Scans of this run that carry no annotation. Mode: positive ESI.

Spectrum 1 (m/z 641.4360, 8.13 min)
[641.438,999], [305.156,29], [639.429,17], [545.342,14], [639.366,12], [639.318,11], [523.341,10], [638.442,10]

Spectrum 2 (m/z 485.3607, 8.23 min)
[485.360,999], [483.343,89], [483.310,45], [105.030,43]

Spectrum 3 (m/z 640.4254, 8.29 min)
[640.428,999], [637.509,57], [637.412,55], [128.951,47], [638.508,45], [311.299,43], [638.443,36]

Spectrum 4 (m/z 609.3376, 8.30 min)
[609.339,999], [607.324,237], [553.261,118], [479.259,85], [607.444,76], [163.069,57], [606.453,51]

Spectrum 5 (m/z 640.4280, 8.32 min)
[640.429,999], [637.501,97], [637.427,94], [227.132,59], [469.369,53], [638.407,49], [387.196,47]

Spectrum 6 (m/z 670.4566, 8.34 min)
[670.458,999], [668.513,34], [668.434,25], [667.507,17], [117.090,14]

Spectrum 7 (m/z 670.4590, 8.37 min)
[670.459,999], [667.402,17], [667.527,16], [667.474,11], [667.352,8], [667.081,8], [668.511,7]

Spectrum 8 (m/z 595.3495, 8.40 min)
[595.350,999], [539.281,146], [465.210,43], [593.402,20], [109.060,14], [483.224,14], [540.290,13], [517.325,12], [592.431,12], [493.274,11], [521.265,11], [184.888,10]

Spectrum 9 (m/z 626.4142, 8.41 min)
[623.035,999], [624.037,250], [626.415,225], [541.015,91], [559.017,30], [478.992,29], [623.421,26], [542.005,24], [540.007,23], [477.986,21], [476.996,21]

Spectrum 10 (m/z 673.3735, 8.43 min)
[670.458,999], [670.961,801], [671.461,356], [673.371,74], [407.207,38]

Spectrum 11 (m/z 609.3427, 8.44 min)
[609.344,999], [607.337,382], [607.430,68], [551.277,54], [261.130,51], [606.434,49], [450.326,48], [80.945,41], [425.352,40], [606.327,39]

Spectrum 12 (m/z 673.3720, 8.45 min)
[670.458,999], [670.960,770], [671.462,394], [673.371,201], [407.205,114], [669.956,42], [408.203,21]

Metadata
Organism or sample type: Homo sapiens
MS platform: maXis
Preparation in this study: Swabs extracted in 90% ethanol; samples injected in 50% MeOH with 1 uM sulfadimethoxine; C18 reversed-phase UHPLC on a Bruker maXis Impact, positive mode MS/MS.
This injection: method: C18 RP-UHPLC, positive, Bruker maXis Impact; clinical group: pregnant; material: rectal swab; treatment: before probiotic supplement
Project: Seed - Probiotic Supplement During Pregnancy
